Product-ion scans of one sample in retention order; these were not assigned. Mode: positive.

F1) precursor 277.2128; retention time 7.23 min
data <- data.frame(mz = c(149.024, 121.031, 150.027, 97.991, 164.092, 214.827, 107.087, 275.125, 135.119, 217.196, 159.119, 275.243, 144.094, 233.130, 219.060, 259.197, 235.150, 145.000, 170.959, 194.911, 204.182, 191.901, 262.194, 133.102, 185.132, 245.148, 167.031, 195.909, 275.158, 275.276, 142.028, 149.107, 231.180, 275.082, 163.916, 212.952),
  intensity = c(100, 15, 14, 6, 5, 5, 5, 5, 4, 4, 4, 4, 4, 4, 3, 3, 3, 3, 3, 3, 3, 3, 3, 3, 3, 3, 3, 3, 3, 3, 3, 3, 3, 2, 2, 2))

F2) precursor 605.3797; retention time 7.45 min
data <- data.frame(mz = c(327.230, 328.232, 301.138, 133.088, 311.254, 144.087, 331.216, 118.970, 328.005, 262.017, 303.226, 310.188, 342.224, 303.150, 323.212, 584.024, 315.238, 322.243, 480.009, 115.072, 300.932, 321.136, 106.026, 164.931, 403.105, 329.237, 335.142, 345.247, 349.180, 439.144, 193.924, 316.080, 321.770, 329.980, 283.257, 194.113),
  intensity = c(100, 23, 17, 8, 8, 7, 7, 7, 6, 6, 6, 6, 6, 6, 6, 6, 6, 6, 6, 6, 6, 6, 5, 5, 5, 5, 5, 5, 5, 5, 5, 5, 5, 5, 5, 5))

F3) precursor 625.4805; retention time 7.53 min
data <- data.frame(mz = c(327.226, 622.028, 623.030, 321.241, 328.232, 415.970, 361.092, 305.246, 541.014, 540.004, 350.270, 341.207, 414.961, 319.220, 289.945, 475.992, 326.236, 399.220, 477.999, 191.959, 222.884, 304.263, 419.240, 477.007, 369.247, 201.160, 290.993, 291.925, 321.152, 258.103, 305.029, 322.152, 337.965, 125.999, 283.266, 295.205),
  intensity = c(100, 86, 75, 26, 26, 16, 15, 14, 14, 14, 13, 12, 11, 11, 11, 11, 11, 10, 10, 9, 9, 9, 9, 9, 9, 9, 8, 8, 8, 8, 8, 8, 8, 8, 8, 8))

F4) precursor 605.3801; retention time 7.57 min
data <- data.frame(mz = c(327.229, 328.232, 301.140, 313.213, 343.219, 486.164, 100.078, 165.115, 291.224, 337.103, 326.350, 301.212, 306.255, 353.214, 391.194, 270.966, 335.217, 196.870, 491.116, 563.353, 164.915, 400.002, 308.262, 500.771, 330.255, 392.910, 309.160, 341.195, 543.285, 257.899, 50.906, 211.033, 202.168, 325.211, 345.231, 413.168),
  intensity = c(100, 32, 10, 7, 6, 6, 5, 5, 5, 5, 5, 5, 4, 4, 4, 4, 4, 4, 4, 4, 4, 4, 4, 4, 4, 4, 4, 4, 4, 4, 3, 3, 3, 3, 3, 3))

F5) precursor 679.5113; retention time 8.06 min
data <- data.frame(mz = c(351.250, 352.253, 305.245, 677.488, 353.259, 349.272, 349.231, 164.930, 350.271, 306.248, 347.192, 435.006, 354.265, 146.096, 350.240),
  intensity = c(100, 23, 16, 10, 7, 6, 4, 4, 4, 3, 3, 2, 2, 2, 2))

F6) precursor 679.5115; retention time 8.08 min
data <- data.frame(mz = c(351.251, 352.255, 353.265, 305.244, 306.251, 349.230),
  intensity = c(100, 20, 12, 11, 3, 2))

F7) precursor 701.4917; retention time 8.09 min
data <- data.frame(mz = c(327.229, 373.231, 328.229, 90.978, 351.252, 356.094, 374.237, 373.187, 371.164, 329.143, 610.199, 365.145, 267.204, 315.189, 361.175, 372.173, 211.143, 215.145, 354.190, 375.236, 354.259, 428.933, 374.295, 253.060, 269.186, 311.300, 316.773, 101.067, 181.947, 217.123, 359.032, 474.161, 372.259, 254.818, 371.223, 375.212),
  intensity = c(100, 82, 35, 20, 15, 15, 14, 12, 10, 9, 9, 9, 8, 8, 8, 8, 8, 8, 8, 8, 7, 7, 7, 7, 7, 7, 7, 7, 7, 7, 7, 7, 7, 6, 6, 6))

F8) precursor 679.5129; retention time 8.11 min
data <- data.frame(mz = c(351.250, 353.266, 352.253, 305.245, 373.234, 349.270, 327.226, 353.204, 385.175, 537.486, 164.938, 677.477, 355.223, 375.257, 166.105, 261.101, 140.071, 184.984, 165.813, 347.255, 354.422, 561.228, 120.077, 354.261, 417.130, 267.880, 353.153, 139.110, 318.261, 326.735, 328.236, 359.198, 278.833, 205.013, 313.217, 328.102),
  intensity = c(100, 26, 20, 17, 14, 11, 10, 9, 8, 8, 7, 7, 6, 6, 6, 6, 6, 6, 6, 5, 5, 5, 5, 5, 5, 5, 5, 5, 5, 5, 5, 5, 5, 5, 5, 5))

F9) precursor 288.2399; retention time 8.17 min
data <- data.frame(mz = c(119.083, 288.239, 187.148, 157.100, 185.133, 109.065, 93.070, 144.088, 137.134, 137.095, 147.114, 91.059, 173.129, 269.230, 161.095, 161.132, 183.118, 123.080, 105.071, 159.027, 211.145, 133.099, 198.136, 95.086, 134.106, 159.117, 214.143, 176.159, 156.097, 151.101, 142.080, 191.140, 125.123, 205.158, 108.090, 189.195),
  intensity = c(100, 100, 80, 76, 72, 70, 61, 58, 55, 52, 50, 48, 48, 48, 47, 47, 45, 42, 41, 40, 38, 36, 36, 36, 34, 34, 34, 33, 33, 33, 32, 32, 31, 31, 31, 30))

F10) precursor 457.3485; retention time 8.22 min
data <- data.frame(mz = c(457.349, 99.120, 289.170, 114.093, 121.063, 267.142, 155.096, 177.052, 343.218, 140.909, 257.165, 431.348, 185.057, 400.241, 176.025, 235.089, 277.103, 352.251, 158.991, 340.187, 243.120, 283.255, 341.210, 140.073, 174.000, 367.881, 97.075, 191.183, 211.146, 90.979, 337.175, 261.098, 354.238, 364.332, 130.090, 184.887),
  intensity = c(100, 11, 10, 9, 9, 9, 9, 8, 8, 8, 8, 8, 7, 7, 7, 7, 7, 7, 7, 7, 7, 7, 7, 6, 6, 6, 6, 6, 6, 6, 6, 6, 6, 6, 6, 5))

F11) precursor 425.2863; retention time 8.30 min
data <- data.frame(mz = c(425.288, 153.072, 114.983, 167.020, 127.097, 110.057, 222.006, 341.784, 214.043, 299.257, 116.974, 327.192, 265.099, 133.970, 211.203, 283.165, 287.166, 292.139, 178.125, 182.997, 232.100, 310.171, 342.272, 159.082, 164.925, 387.281, 124.089, 151.155, 369.304, 382.336, 423.364, 233.070, 265.977, 282.039, 388.330, 176.983),
  intensity = c(100, 11, 8, 8, 8, 8, 8, 8, 8, 7, 7, 7, 7, 7, 7, 7, 7, 7, 7, 7, 7, 7, 6, 6, 6, 6, 6, 6, 6, 6, 6, 6, 6, 6, 6, 6))

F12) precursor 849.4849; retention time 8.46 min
data <- data.frame(mz = c(523.470, 524.473, 299.257, 793.500, 529.278, 147.053, 525.474, 363.157, 354.078, 164.928, 353.192, 447.132, 158.986, 218.085, 374.256, 328.030, 275.831, 352.990, 523.941, 134.096, 459.682, 245.130, 296.857, 440.028, 740.982, 311.348, 326.818, 351.263, 758.995, 362.165, 606.013, 552.082, 111.113, 300.808, 440.516, 520.915),
  intensity = c(100, 33, 22, 22, 20, 17, 17, 16, 16, 15, 15, 15, 15, 15, 15, 14, 14, 13, 13, 13, 13, 13, 13, 13, 13, 13, 13, 13, 13, 12, 12, 12, 12, 12, 12, 12))

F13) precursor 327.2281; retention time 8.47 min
data <- data.frame(mz = c(327.229, 325.214, 213.129, 109.106, 97.047, 138.128, 274.261, 243.889, 143.081, 230.884, 285.158, 99.114, 177.097, 229.087, 268.130, 88.088, 171.112, 210.995, 225.183, 131.085, 183.037, 177.163, 201.050, 247.244, 135.098, 175.988, 194.853, 215.891, 222.863, 309.177, 186.216, 125.092, 198.129, 265.154, 137.134, 207.207),
  intensity = c(100, 19, 12, 11, 11, 9, 9, 9, 8, 8, 8, 8, 8, 8, 8, 8, 8, 8, 8, 8, 8, 8, 7, 7, 7, 7, 7, 7, 7, 7, 7, 6, 6, 6, 6, 6))

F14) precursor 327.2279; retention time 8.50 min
data <- data.frame(mz = c(327.228, 264.267, 325.210, 109.061, 95.083, 245.882, 257.092, 111.119, 166.166, 195.122, 245.232, 287.240, 271.081, 85.064, 257.235, 291.259, 240.878, 125.132, 284.296, 177.105, 194.833, 234.163, 303.184, 195.202, 222.219, 105.064, 194.864, 233.895, 97.057, 223.118, 243.138, 105.091, 311.288, 216.979, 283.201, 325.274),
  intensity = c(100, 22, 19, 18, 17, 12, 12, 11, 11, 11, 11, 11, 11, 10, 10, 10, 10, 10, 10, 10, 10, 10, 10, 9, 9, 9, 9, 9, 9, 9, 9, 8, 8, 8, 8, 8))

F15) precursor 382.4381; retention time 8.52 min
data <- data.frame(mz = c(382.438, 214.252, 215.254, 177.164, 286.005, 255.180, 117.964, 200.855, 135.079, 140.068, 115.965, 225.168, 158.188, 192.013, 380.267, 167.000, 153.018, 212.244, 293.040, 125.098, 184.986, 109.102, 143.958, 145.040, 243.141, 262.107, 137.136, 186.221, 242.117, 249.958, 229.978, 257.075, 139.112, 191.180, 202.077, 325.178),
  intensity = c(100, 16, 9, 7, 7, 7, 6, 6, 6, 6, 6, 5, 5, 5, 5, 5, 5, 5, 5, 5, 5, 5, 5, 5, 4, 4, 4, 4, 4, 4, 4, 4, 4, 4, 4, 4))

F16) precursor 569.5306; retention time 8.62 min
data <- data.frame(mz = c(569.531, 317.246, 551.523, 113.079, 184.888, 552.517, 331.301, 81.072, 95.089, 311.288, 368.235, 329.002, 237.227, 245.139, 351.247, 307.171, 323.273, 357.238, 101.037, 294.205, 229.078, 295.275, 489.105, 241.100, 169.149, 284.299, 156.058, 149.117, 179.142, 293.217, 391.933, 170.992, 313.284, 187.101, 301.213, 309.174),
  intensity = c(100, 24, 18, 18, 18, 18, 14, 13, 13, 13, 13, 12, 12, 12, 12, 11, 11, 11, 11, 11, 11, 11, 11, 11, 11, 11, 10, 10, 10, 10, 10, 10, 10, 9, 9, 9))

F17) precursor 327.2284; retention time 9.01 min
data <- data.frame(mz = c(327.229, 109.100, 325.214, 123.119, 96.115, 240.157, 157.100, 117.958, 203.887, 91.055, 325.176, 256.260, 189.050, 229.099, 324.790, 255.043, 283.191, 233.905, 295.088, 195.116, 167.136, 184.211, 232.872, 282.272, 283.159, 121.900, 262.893, 293.155, 219.876, 285.280, 291.263, 325.251, 181.103, 201.126, 217.023, 173.044),
  intensity = c(100, 18, 14, 10, 9, 9, 8, 7, 7, 7, 7, 7, 7, 7, 7, 7, 7, 6, 6, 6, 6, 6, 6, 6, 6, 6, 6, 6, 6, 6, 6, 6, 6, 6, 6, 6))

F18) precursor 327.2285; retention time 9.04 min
data <- data.frame(mz = c(327.228, 325.211, 135.114, 243.885, 238.877, 95.087, 81.073, 141.096, 159.119, 172.994, 261.895, 186.137, 301.280, 151.006, 123.119, 286.279, 130.074, 183.150, 105.071, 167.090, 124.111, 149.132, 212.885, 134.108, 223.807, 211.067, 211.149, 220.861, 259.199, 108.058, 161.063, 173.093, 230.880, 153.131, 163.149, 103.073),
  intensity = c(100, 16, 13, 10, 10, 10, 10, 9, 9, 9, 9, 8, 8, 8, 8, 8, 8, 8, 7, 7, 7, 7, 7, 7, 7, 7, 7, 6, 6, 6, 6, 6, 6, 6, 6, 6))

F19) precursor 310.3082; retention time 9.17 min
data <- data.frame(mz = c(310.309, 142.123, 85.029, 151.074, 107.085, 95.085, 83.085, 284.299, 147.116, 247.097, 149.029, 153.001, 141.162, 216.081, 105.067, 157.012, 163.149, 205.055, 251.135, 131.048, 165.094, 200.898, 279.059, 218.873, 223.109, 235.116, 201.857, 128.104, 269.101, 291.269, 221.183, 150.135, 182.067, 200.850, 213.860, 228.146),
  intensity = c(100, 14, 9, 9, 8, 8, 7, 7, 7, 7, 7, 7, 7, 7, 7, 7, 6, 6, 6, 6, 6, 6, 6, 6, 6, 6, 6, 6, 6, 6, 6, 5, 5, 5, 5, 5))

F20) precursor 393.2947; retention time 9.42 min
data <- data.frame(mz = c(149.023, 393.296, 150.028, 349.236, 114.089, 391.302, 135.125, 263.205, 390.258, 123.081, 212.036, 277.076, 281.164, 149.128, 110.059, 303.232, 191.059, 203.144, 170.997, 355.230, 223.100, 109.098, 112.117, 201.165, 240.264, 271.126, 135.037, 167.036, 179.006, 158.966, 225.129, 349.154, 151.024, 259.215, 391.207, 207.126),
  intensity = c(100, 32, 14, 10, 10, 7, 6, 5, 5, 5, 5, 5, 5, 5, 5, 5, 5, 5, 5, 5, 5, 4, 4, 4, 4, 4, 4, 4, 4, 4, 4, 4, 4, 4, 4, 4))

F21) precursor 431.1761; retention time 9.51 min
data <- data.frame(mz = c(431.177, 416.155, 415.145, 391.265, 401.137, 164.990, 417.157, 149.131, 233.130, 374.110, 210.934, 395.391, 315.210, 147.120, 251.128, 248.994, 312.049, 183.085, 233.011, 266.800, 273.074, 304.230, 387.115, 283.080, 283.266, 415.223, 135.116, 277.106, 298.801, 133.065, 150.062, 342.253, 201.125, 228.152, 389.343, 405.226),
  intensity = c(100, 4, 3, 3, 2, 2, 2, 2, 2, 2, 2, 2, 2, 2, 2, 1, 1, 1, 1, 1, 1, 1, 1, 1, 1, 1, 1, 1, 1, 1, 1, 1, 1, 1, 1, 1))

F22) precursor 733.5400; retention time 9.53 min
data <- data.frame(mz = c(733.539, 593.538, 195.003, 731.491, 731.476, 345.192, 591.537, 178.000, 538.492, 594.554, 211.145, 189.137, 284.812, 331.179, 391.285, 361.325, 109.104, 323.219, 493.272, 712.564, 184.074, 377.218, 520.333, 563.502, 378.891, 415.125, 416.110, 731.023, 452.003, 595.589, 211.093, 660.486, 165.163, 376.315, 507.348, 729.446),
  intensity = c(100, 29, 28, 19, 15, 14, 14, 13, 12, 12, 11, 11, 10, 10, 10, 9, 9, 9, 9, 9, 9, 9, 9, 9, 9, 9, 9, 9, 8, 8, 8, 8, 8, 8, 8, 8))

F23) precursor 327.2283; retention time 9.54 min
data <- data.frame(mz = c(327.228, 325.210, 220.870, 325.329, 151.147, 109.102, 284.290, 93.074, 123.119, 184.125, 202.133, 105.066, 161.101, 97.102, 193.097, 247.247, 257.152, 266.129, 202.860, 306.899, 191.092, 199.140, 181.159, 95.085, 197.137, 285.272, 234.896, 242.286, 303.291, 90.960, 175.152, 238.878, 233.900, 119.087, 184.208, 239.882),
  intensity = c(100, 19, 14, 11, 11, 10, 9, 7, 7, 7, 7, 6, 6, 6, 6, 6, 6, 6, 6, 6, 6, 6, 6, 5, 5, 5, 5, 5, 5, 5, 5, 5, 5, 5, 5, 5))

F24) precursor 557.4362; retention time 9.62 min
data <- data.frame(mz = c(557.437, 398.104, 390.101, 189.091),
  intensity = c(100, 1, 1, 1))

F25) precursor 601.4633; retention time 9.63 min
data <- data.frame(mz = c(601.463, 301.142, 599.440, 329.251, 163.080, 598.285, 237.113, 548.449, 146.908, 295.149, 215.891, 353.004, 377.295, 588.205, 209.094, 372.216, 210.009, 328.868, 369.834, 371.166, 591.527, 325.205, 543.460, 274.218, 284.819, 455.518, 193.061, 330.814, 163.105, 195.127, 282.282, 344.843, 599.399, 177.115, 327.225, 461.686),
  intensity = c(100, 2, 2, 2, 2, 2, 2, 2, 2, 2, 2, 1, 1, 1, 1, 1, 1, 1, 1, 1, 1, 1, 1, 1, 1, 1, 1, 1, 1, 1, 1, 1, 1, 1, 1, 1))

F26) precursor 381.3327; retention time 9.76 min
data <- data.frame(mz = c(381.331, 93.070, 321.315, 214.250, 86.062, 163.148, 141.114, 123.119, 257.225, 302.195, 91.056, 135.120, 173.138, 100.078, 111.094, 135.081, 174.057, 269.104, 121.099, 142.124, 149.128, 282.208, 325.212, 341.202, 247.190, 326.228, 81.084, 167.087, 111.121, 247.253, 288.258, 312.320, 335.141, 186.137, 281.267, 133.081),
  intensity = c(100, 16, 12, 9, 9, 8, 8, 8, 8, 8, 7, 7, 7, 7, 7, 7, 7, 7, 7, 7, 6, 6, 6, 6, 6, 6, 6, 6, 6, 6, 6, 6, 6, 6, 6, 6))

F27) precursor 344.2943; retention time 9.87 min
data <- data.frame(mz = c(344.293, 328.258, 329.274, 81.068, 105.035, 169.097, 95.083, 121.101, 80.951, 137.075, 176.983, 128.070, 135.125, 283.201, 151.115, 248.251, 211.150, 246.191, 139.110, 147.079, 165.128, 119.081, 186.134, 244.171, 260.994, 133.097, 137.091, 237.160, 92.055, 251.058, 107.089, 145.102, 247.206, 141.067, 127.051, 229.092),
  intensity = c(100, 15, 11, 10, 10, 10, 10, 10, 10, 10, 9, 9, 9, 9, 9, 9, 8, 8, 8, 8, 8, 8, 8, 8, 8, 8, 8, 7, 7, 7, 7, 7, 7, 7, 7, 7))

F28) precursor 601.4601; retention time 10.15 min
data <- data.frame(mz = c(601.458, 321.243, 462.300, 324.800, 304.257, 116.050, 301.148, 154.882, 91.052, 148.113, 302.143, 325.234, 362.035, 266.172, 373.234, 401.194, 158.956, 304.972, 231.911, 335.221, 351.239, 406.327, 82.943, 333.001, 345.858, 427.153, 324.159, 263.082, 217.069, 335.257, 181.946, 278.116, 418.139, 177.125, 187.147, 310.047),
  intensity = c(100, 27, 16, 16, 14, 14, 13, 13, 12, 12, 12, 12, 12, 12, 12, 12, 11, 11, 11, 11, 11, 11, 11, 11, 11, 11, 11, 10, 10, 10, 10, 10, 10, 10, 10, 10))

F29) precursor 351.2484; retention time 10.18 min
data <- data.frame(mz = c(304.261, 91.052, 122.097, 255.214, 201.086, 214.069, 119.087, 258.229, 157.068, 179.134, 123.043, 309.180, 143.128, 204.150, 145.097, 269.234, 287.242, 86.105, 131.084, 147.115, 285.221, 99.953, 150.052, 177.166, 231.143, 215.138, 190.902, 192.098, 201.161, 167.141, 106.996, 205.202, 156.099, 265.244, 271.165, 277.142),
  intensity = c(100, 81, 72, 71, 70, 68, 66, 65, 64, 64, 62, 62, 61, 61, 60, 60, 60, 59, 59, 59, 59, 58, 57, 55, 55, 53, 52, 52, 52, 51, 50, 50, 49, 49, 49, 49))

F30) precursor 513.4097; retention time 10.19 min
data <- data.frame(mz = c(513.409, 256.262, 470.330, 124.089, 283.260, 257.265, 228.233, 100.084, 299.192, 408.785, 343.214, 181.950, 289.802, 161.141, 312.301, 244.056, 293.208, 284.262, 497.199, 190.900, 136.081, 326.134, 129.069, 321.202, 455.326, 493.823, 443.197, 256.295, 274.287, 453.771, 328.237, 189.911, 349.145, 426.792, 471.185, 167.949),
  intensity = c(100, 12, 7, 6, 6, 6, 5, 5, 5, 5, 5, 5, 5, 4, 4, 4, 4, 4, 4, 4, 4, 4, 4, 4, 4, 4, 4, 4, 4, 4, 4, 4, 4, 4, 4, 3))

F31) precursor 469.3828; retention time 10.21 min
data <- data.frame(mz = c(469.383, 311.993, 394.399, 269.188, 221.109, 315.168, 178.167, 378.206, 449.159, 251.011, 331.128, 308.132, 372.223, 101.073, 467.355, 269.214, 379.169, 425.368, 177.160, 290.143, 303.100, 303.149, 343.264, 446.320, 423.297, 175.068, 325.251, 440.205, 330.123, 301.166, 165.086, 255.052, 278.819, 347.157, 361.434, 459.143),
  intensity = c(100, 5, 5, 4, 4, 4, 4, 4, 4, 4, 4, 4, 4, 4, 4, 3, 3, 3, 3, 3, 3, 3, 3, 3, 3, 3, 3, 3, 3, 3, 3, 3, 3, 3, 3, 3))

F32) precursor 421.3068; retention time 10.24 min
data <- data.frame(mz = c(421.308, 365.245, 309.182, 366.248, 149.022, 310.190, 331.259, 174.989, 349.219, 146.983, 189.000, 111.119, 230.159, 108.047, 216.145, 72.050, 186.015, 293.131, 109.098, 139.072, 366.333, 203.174, 239.091, 330.077, 151.015, 273.077, 291.265, 190.899, 283.241, 335.225, 151.118, 212.919, 405.194, 186.134, 201.024, 251.128),
  intensity = c(100, 32, 16, 10, 4, 3, 2, 2, 2, 2, 2, 2, 2, 2, 2, 2, 2, 2, 2, 2, 2, 2, 2, 2, 2, 2, 2, 2, 2, 2, 2, 2, 1, 1, 1, 1))

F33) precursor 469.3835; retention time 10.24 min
data <- data.frame(mz = c(469.383, 239.147, 467.374, 121.071, 198.991, 189.020, 161.139, 467.529, 402.151, 265.250, 184.203, 137.003, 199.174, 181.943, 303.842, 287.170, 379.189, 446.312, 350.353, 427.317, 342.278, 193.160, 319.296, 467.422, 45.066, 165.017, 265.160, 335.119, 405.370, 433.115, 269.228, 301.066, 306.247, 327.230, 119.943, 195.096),
  intensity = c(100, 5, 4, 4, 3, 3, 3, 3, 3, 3, 3, 3, 3, 3, 3, 2, 2, 2, 2, 2, 2, 2, 2, 2, 2, 2, 2, 2, 2, 2, 2, 2, 2, 2, 2, 2))

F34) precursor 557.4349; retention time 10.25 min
data <- data.frame(mz = c(557.435, 190.907, 90.977, 302.219, 314.819, 293.206, 239.150, 381.340, 383.844, 95.050, 209.139, 263.263, 363.174, 285.057, 321.252, 308.261, 441.809, 277.062, 459.284, 510.432, 161.055, 250.070, 285.843, 371.164, 208.904, 321.228, 186.142, 387.154, 526.208, 107.085, 271.181, 455.025, 455.678, 499.360, 249.157, 233.072),
  intensity = c(100, 9, 9, 8, 8, 8, 8, 7, 7, 7, 7, 7, 7, 7, 7, 7, 7, 7, 7, 7, 7, 6, 6, 6, 6, 6, 6, 6, 6, 6, 6, 6, 6, 6, 6, 6))

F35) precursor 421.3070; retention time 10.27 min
data <- data.frame(mz = c(421.307, 366.247, 365.245, 183.017, 152.070, 199.026, 174.996, 277.092, 277.122, 151.093, 177.003, 225.060, 121.106, 254.053, 359.216, 367.254, 151.111, 177.022, 363.227, 150.023, 174.017, 247.131, 299.196, 149.021, 287.232, 83.085, 296.174, 298.138, 165.160, 419.311, 195.113, 253.138, 251.039, 171.028, 177.091, 303.156),
  intensity = c(100, 16, 12, 8, 8, 8, 8, 8, 8, 8, 7, 7, 7, 7, 7, 7, 7, 7, 7, 7, 7, 7, 7, 7, 7, 6, 6, 6, 6, 6, 6, 6, 6, 6, 6, 6))

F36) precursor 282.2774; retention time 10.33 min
data <- data.frame(mz = c(95.085, 192.872, 163.144, 201.125, 199.143, 129.070, 105.069, 242.172, 163.109, 149.023, 203.889, 210.881, 159.111, 256.190, 267.199, 107.088, 116.972, 131.084, 145.103, 147.120, 230.167, 209.122, 134.096, 185.127, 202.877, 144.134, 228.229, 236.893, 115.962, 189.091, 113.057, 214.133, 215.144, 184.978, 191.083, 213.119),
  intensity = c(100, 72, 63, 57, 53, 52, 49, 47, 46, 43, 42, 39, 37, 37, 36, 35, 34, 34, 34, 33, 33, 33, 32, 32, 32, 31, 31, 31, 31, 31, 30, 30, 30, 30, 30, 30))

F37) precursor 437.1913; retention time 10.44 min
data <- data.frame(mz = c(437.191, 149.021, 229.041, 395.323, 334.129, 81.069, 209.136, 170.994, 177.017, 375.185, 139.037, 173.003, 214.249, 256.059, 172.046, 242.289, 159.003, 253.217, 313.163, 322.250, 281.103, 393.226, 261.103, 303.114, 397.159, 435.325, 311.101, 321.273, 354.974, 217.057, 406.290, 177.175, 352.189, 270.147, 167.030, 199.002),
  intensity = c(100, 26, 14, 14, 14, 13, 13, 12, 12, 12, 12, 12, 11, 11, 11, 11, 11, 11, 11, 11, 11, 11, 10, 10, 10, 10, 10, 10, 10, 10, 10, 10, 10, 9, 9, 9))

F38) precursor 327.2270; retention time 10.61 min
data <- data.frame(mz = c(327.227, 325.212, 233.901, 210.883, 238.873, 284.292, 243.883, 221.866, 116.971, 217.883, 174.986, 239.880, 161.138, 215.889, 184.988, 82.071, 251.903, 181.198, 266.157, 115.965, 186.224, 211.883, 119.962, 173.014, 177.099, 192.887, 285.200, 123.043, 201.128, 269.224, 195.082, 229.875, 257.266, 121.030, 201.094, 98.983),
  intensity = c(100, 10, 9, 9, 8, 7, 6, 6, 6, 6, 6, 5, 5, 5, 4, 4, 4, 4, 4, 4, 4, 4, 3, 3, 3, 3, 3, 3, 3, 3, 3, 3, 3, 3, 3, 3))

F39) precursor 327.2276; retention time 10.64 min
data <- data.frame(mz = c(327.227, 233.898, 325.210, 215.884, 243.882, 228.890, 116.972, 238.877, 230.866, 261.894, 84.047, 210.883, 69.881, 245.874, 114.120, 192.870, 235.903, 240.885, 185.131, 236.895, 229.020, 281.183, 212.882, 148.985, 195.868, 198.999, 205.889, 97.104, 99.966, 115.964, 207.114, 211.098, 202.772, 283.208, 206.883, 227.023),
  intensity = c(100, 15, 15, 12, 11, 7, 6, 6, 6, 6, 5, 5, 5, 4, 4, 4, 4, 4, 4, 4, 4, 4, 4, 4, 4, 4, 4, 4, 4, 4, 4, 4, 3, 3, 3, 3))

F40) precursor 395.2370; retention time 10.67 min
data <- data.frame(mz = c(134.097, 174.992, 349.235, 176.987, 156.978, 158.992, 303.227, 91.052, 393.256, 173.007, 198.011, 149.101, 185.013, 186.017, 131.000, 80.948, 183.001, 155.000, 145.018, 181.049, 219.026, 160.993, 157.012, 241.159, 281.076, 82.945, 229.040, 189.003, 133.108, 148.117, 151.025, 357.166, 257.224, 379.305, 381.937, 155.045),
  intensity = c(100, 91, 88, 87, 75, 73, 69, 68, 67, 67, 67, 64, 64, 61, 60, 59, 59, 56, 55, 55, 54, 53, 52, 52, 52, 52, 52, 51, 49, 48, 48, 48, 48, 48, 48, 47))

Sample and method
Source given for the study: environmental samples
Mass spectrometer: maXis
Preparation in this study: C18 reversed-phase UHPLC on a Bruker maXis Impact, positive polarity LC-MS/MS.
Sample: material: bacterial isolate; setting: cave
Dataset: Cave Bacteria Metabolic Profiling
Tags: Cave Bacteria
